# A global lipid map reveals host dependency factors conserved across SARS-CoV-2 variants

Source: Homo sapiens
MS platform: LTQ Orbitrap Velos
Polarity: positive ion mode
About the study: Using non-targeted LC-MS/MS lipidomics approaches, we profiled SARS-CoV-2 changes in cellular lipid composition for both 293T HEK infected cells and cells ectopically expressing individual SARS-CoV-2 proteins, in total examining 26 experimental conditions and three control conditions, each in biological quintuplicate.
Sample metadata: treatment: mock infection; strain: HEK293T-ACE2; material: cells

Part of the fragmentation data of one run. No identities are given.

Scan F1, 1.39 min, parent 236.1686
strong (>30%): 104.0579
medium (5-30%): 218.0954 194.8229 159.1074
weak (<5%): 219.1743 171.2126 127.1694

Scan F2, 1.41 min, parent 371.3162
strong (>30%): 259.2537 241.0940 159.0114 147.0322 129.0428
medium (5-30%): 362.3979 353.2914 325.2861 315.3110 312.9133 310.8444 294.0121 285.0013 276.9909 256.8431 133.0887 111.1116
weak (<5%): 354.2469 288.8175 203.0867 186.1053 89.0716

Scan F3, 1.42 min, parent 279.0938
strong (>30%): 279.0939
weak (<5%): 252.0042 184.1581

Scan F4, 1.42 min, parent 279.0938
strong (>30%): 261.0895 204.9693
medium (5-30%): 261.9377 243.1858 237.2379 236.1672 233.2124 223.0777 221.1236 219.0981 217.1111 215.1456 196.0230 195.1507 179.1370 167.0828 164.9155 153.0888 147.1017 140.9490 136.9588 134.9846 123.1283 109.0955 79.0321
weak (<5%): 201.2433 191.1035 127.0267

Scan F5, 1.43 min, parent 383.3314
strong (>30%): 365.2801 247.2123
medium (5-30%): 366.3074 340.2218 327.0442 325.9210 325.0711 323.9592 322.9592 320.0070 295.2358 253.1919 239.2118 163.1548 157.0943 149.0710 147.1107 135.1799 113.0937 109.1197 97.0903 95.1148
weak (<5%): 348.3420 231.2674 227.1335 199.1982 177.1242 111.0132

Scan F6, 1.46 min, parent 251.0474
strong (>30%): 233.1815
medium (5-30%): 218.9853 215.2285 209.0252 207.1434 191.1944 177.1852 175.1973 151.1962 133.1241 121.0203
weak (<5%): 189.1031 178.0349 158.8895 119.1239 113.1099

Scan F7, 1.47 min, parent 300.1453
strong (>30%): 283.2923
medium (5-30%): 281.1802 267.9419 265.3039 258.9498 258.1640 255.2309 247.1918 240.2160 239.1035 226.2010 225.1858 215.2689 164.9964 159.1008 156.0959 150.1067
weak (<5%): 241.8295 204.9694 184.2214 179.0819 160.1978 94.9598

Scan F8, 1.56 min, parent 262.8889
strong (>30%): 262.8887
medium (5-30%): 246.8001 245.2262 236.8904 180.8787 164.9295 140.9747 134.8892 104.9916 103.0308 93.0443

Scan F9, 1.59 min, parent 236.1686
strong (>30%): 104.1019
medium (5-30%): 219.0862 218.1157 195.0100 194.0235 159.0521 131.0251
weak (<5%): 208.1305 201.0785 188.1614 174.0798

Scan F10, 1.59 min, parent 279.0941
strong (>30%): 279.0943
weak (<5%): 250.0592 241.7748 144.9982 141.1054 106.8986 104.0060 101.9240

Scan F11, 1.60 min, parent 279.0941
strong (>30%): 261.1038 243.2179 205.0066
medium (5-30%): 262.1210 251.1939 237.2706 220.9805 219.9591 218.9091 216.9567 195.0812 180.9376 179.1664 177.1288 173.1229 166.8878 164.9632 163.1281 158.8970 157.0864 151.1985 149.0243 137.1538 87.1053
weak (<5%): 187.1133 147.0460 145.1176 121.0892

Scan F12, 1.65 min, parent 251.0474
strong (>30%): 233.2278
medium (5-30%): 234.0697 221.8461 214.9943 211.0605 208.9548 193.1260 187.1657 175.1622 149.1594 145.1216 139.0640 117.1439 100.9934 95.0598 80.9732
weak (<5%): 223.2148 167.0304 123.1253 115.0707 97.1359

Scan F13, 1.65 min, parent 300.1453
strong (>30%): 283.3164
medium (5-30%): 264.2075 259.0307 241.0465 240.2003 239.1759 236.9943 211.1345 181.1737 175.0890 172.1565 170.2184 158.9579 158.1465 131.1371 95.1211
weak (<5%): 168.9917 111.0802

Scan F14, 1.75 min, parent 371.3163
strong (>30%): 259.1214 147.0135
medium (5-30%): 313.0130 311.0160 283.2075 265.2704 241.1134 158.9919 129.0786 111.0520
weak (<5%): 329.2321 309.2513 277.0133 269.1018 133.0300

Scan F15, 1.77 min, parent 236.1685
strong (>30%): 104.0221
medium (5-30%): 218.0822 195.0327 194.1620 171.1972 159.1782
weak (<5%): 191.1448 118.1384

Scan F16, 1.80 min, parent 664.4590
strong (>30%): 608.4180
medium (5-30%): 607.5544 552.4246
weak (<5%): 551.4841

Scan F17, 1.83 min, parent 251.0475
strong (>30%): 233.1219 193.0096
medium (5-30%): 234.0894 223.0316 210.9840 210.0334 209.2598 195.0147 190.9970 189.2101 181.2053 179.0977 175.1067 149.1124 139.1313 135.0509 119.1323
weak (<5%): 173.2121 123.0899

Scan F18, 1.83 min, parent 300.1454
strong (>30%): 283.1183 282.2310
medium (5-30%): 268.1904 243.1512 240.9034 239.1546 225.1636 184.1709 159.0741 149.0053 125.0786
weak (<5%): 265.1454 255.0938 226.2102 198.8614 177.1841 161.1694

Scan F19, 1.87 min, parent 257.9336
strong (>30%): 257.9332 212.9049 132.1139
medium (5-30%): 202.8920 136.0606

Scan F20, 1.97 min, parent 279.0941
strong (>30%): 279.0942
weak (<5%): 276.9983 258.8087 164.8726 143.1087 133.0662 124.0615

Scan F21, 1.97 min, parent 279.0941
strong (>30%): 261.1724 219.0192 205.0916
medium (5-30%): 262.1416 237.9819 236.2111 233.1743 193.2352 192.0651 176.8871 167.0138 164.8694 162.9787 153.1475 148.9539 147.0622 140.9843 122.9360 109.0415 95.0919 69.0928
weak (<5%): 251.0421 236.8871 195.0728 159.1530 156.9074 149.9562 127.0648

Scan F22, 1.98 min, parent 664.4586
strong (>30%): 608.4024
medium (5-30%): 607.6606 552.4065 551.5714

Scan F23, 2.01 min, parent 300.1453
strong (>30%): 283.1480 282.2269
medium (5-30%): 265.2199 257.0885 239.1530 238.1292 237.1723 225.2232 210.0841 186.1793 175.1609
weak (<5%): 244.1183 242.0332 211.9558 156.9912 155.0375

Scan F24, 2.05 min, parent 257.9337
strong (>30%): 257.9342 247.2520 235.0952 188.0699 186.1732 152.8824 136.9401 113.9369 112.0587

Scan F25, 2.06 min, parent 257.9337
strong (>30%): 241.2122 222.9230 197.8752
medium (5-30%): 240.1541 221.0950 215.0427 213.1183 203.1545 200.0293 186.0883 185.1356 175.9304 172.8511 163.9936 137.0704 130.0933
weak (<5%): 161.0641

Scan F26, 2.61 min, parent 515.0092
strong (>30%): 268.9995 186.9961 104.9926

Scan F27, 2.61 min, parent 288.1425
strong (>30%): 226.1335 200.0217 182.0967
medium (5-30%): 270.1832 269.2457 256.2005 242.1815 230.1486 218.1067 212.2469 206.1350 190.1164 188.1671 187.1628 177.0089 164.0482
weak (<5%): 271.2888 258.0383 243.1603 197.1175 175.1268 161.1569 137.1808

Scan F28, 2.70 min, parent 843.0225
strong (>30%): 760.9945 679.0062 514.9747
medium (5-30%): 760.3015 678.1830 596.9193
weak (<5%): 677.0839 514.1559

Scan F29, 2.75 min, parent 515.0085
strong (>30%): 268.9991 186.9959 104.9924

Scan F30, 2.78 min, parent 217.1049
strong (>30%): 217.1051
weak (<5%): 128.0143

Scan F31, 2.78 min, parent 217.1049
strong (>30%): 128.0597 84.9390
medium (5-30%): 199.1325 189.0815 186.1982 173.1234 157.9383 155.0511 154.0306 141.0959 128.9859 112.0170 111.1208 110.0856
weak (<5%): 171.0357 152.9960 148.0763 113.1191

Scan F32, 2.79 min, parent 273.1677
strong (>30%): 255.2467 207.1769 184.9557
medium (5-30%): 241.0468 238.2515 228.1687 227.1973 223.1547 214.1604 209.1505 191.1224 189.0200 184.0365 173.0464 171.2047 167.1594 166.1780 145.1146 128.0413 126.1207 113.1220
weak (<5%): 215.0478 198.1942 186.1308 177.1669 169.1098 147.1942 142.0682

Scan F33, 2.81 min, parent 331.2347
strong (>30%): 185.1196
medium (5-30%): 256.1984 232.1366 199.1330 187.1521 100.1143

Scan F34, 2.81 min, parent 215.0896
strong (>30%): 215.0896
medium (5-30%): 215.1256
weak (<5%): 214.1424

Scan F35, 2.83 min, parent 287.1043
strong (>30%): 269.0847 242.0799 227.0776 204.9766 185.0989 182.0856 181.0770 168.0009 156.0551
medium (5-30%): 270.1410 255.0859 251.1770 240.1963 226.1349 225.1253 217.1392 199.9805 198.1756 195.1392 188.2033 183.9596 164.9015 159.1823 153.0722 150.9562 145.1727 137.0496 128.9746

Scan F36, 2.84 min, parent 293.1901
strong (>30%): 261.0133 128.9538
weak (<5%): 172.9909

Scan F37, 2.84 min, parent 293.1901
strong (>30%): 275.1736 260.9605 194.0044 128.8798 100.0679
medium (5-30%): 262.0491 229.0828 173.0587 101.1369
weak (<5%): 257.2267 219.1085 206.1238 187.2374 149.1159 132.0964

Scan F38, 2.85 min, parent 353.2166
strong (>30%): 321.1823 265.1911
medium (5-30%): 335.2143 295.2283 270.9750 254.1396 252.1823 247.2194 217.0473 183.1720 168.8100
weak (<5%): 336.2637 317.2360 308.2366 307.3385 269.0581 253.2014 238.1451 207.1866 187.0429

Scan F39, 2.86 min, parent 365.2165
strong (>30%): 333.1679 266.0892 265.0771
medium (5-30%): 347.0459 334.2422 278.2811 264.1052 259.1866 252.2250 133.0262 132.0408 116.0484 100.0944
weak (<5%): 307.3031 283.2435 262.2059 241.0993 159.1212 117.1470

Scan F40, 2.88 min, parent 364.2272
strong (>30%): 265.0867 131.9772
medium (5-30%): 333.1912 264.2844 116.0440 100.0614
weak (<5%): 252.2176

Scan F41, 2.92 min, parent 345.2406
strong (>30%): 203.0938 202.1208 201.1277
weak (<5%): 200.1555 199.1118 116.0203

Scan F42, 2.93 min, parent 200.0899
strong (>30%): 183.1153 182.0647 171.0585 156.1532 154.0937 130.0454
medium (5-30%): 172.0383 165.0563 154.9932 147.0235 140.0538 138.0254 131.0931 126.0637 120.0355 118.0439 117.0532 106.1283 101.0539 100.0900 99.0902 95.0572 58.0160
weak (<5%): 142.9955 141.1550 114.0674 112.1388 71.0688

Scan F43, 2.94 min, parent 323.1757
strong (>30%): 186.9133 128.9539 104.9925
medium (5-30%): 249.9236 186.9965 164.8136 120.8688 115.0730 111.9523 106.1295 99.0447

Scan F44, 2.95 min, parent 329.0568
strong (>30%): 311.2050 293.1942
medium (5-30%): 277.2172 201.0951 127.0579 119.9939
weak (<5%): 223.1162 187.1454 181.1048 155.0895 147.0844 141.0738

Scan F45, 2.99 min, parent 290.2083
strong (>30%): 183.9693
medium (5-30%): 253.8573 208.1345 202.0841 186.2107 181.9739 140.1089

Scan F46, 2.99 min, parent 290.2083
strong (>30%): 273.2130 272.2876 258.1320 245.2520 202.0622 184.0363
medium (5-30%): 262.2448 254.2731 232.2580 230.0957 228.2563 227.2084 213.0795 209.1644 208.2163 207.0387 200.0780 190.1402 186.1678 185.1445 182.0363 168.1021 166.1433 160.1179 129.1642 114.1251 105.0339 88.0242

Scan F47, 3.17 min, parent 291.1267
strong (>30%): 259.0389 216.9883
medium (5-30%): 273.0378 234.9935 184.9728

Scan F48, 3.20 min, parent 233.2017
strong (>30%): 171.1193 108.1282 107.0344
medium (5-30%): 214.9309 201.0444 173.1006 151.1405 112.0793 100.0491 89.1164
weak (<5%): 191.0804 175.9133 175.0761 170.1420 157.1702 116.0822 90.1064

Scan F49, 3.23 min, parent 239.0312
strong (>30%): 239.0314
medium (5-30%): 221.1182 209.0201 194.0638 189.8342 182.0100 166.1218 133.0861 118.8938
weak (<5%): 179.2005

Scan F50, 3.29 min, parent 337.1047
strong (>30%): 320.1129 319.2108 238.1534
medium (5-30%): 318.1751 301.1573 291.2582 275.2469 273.2393 267.1726 237.2730 212.2041 168.0722
weak (<5%): 293.1964 279.2355 277.2422 255.2532 224.1589 153.0967

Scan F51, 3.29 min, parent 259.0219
strong (>30%): 232.0110 174.9530
medium (5-30%): 197.0089
weak (<5%): 196.0057
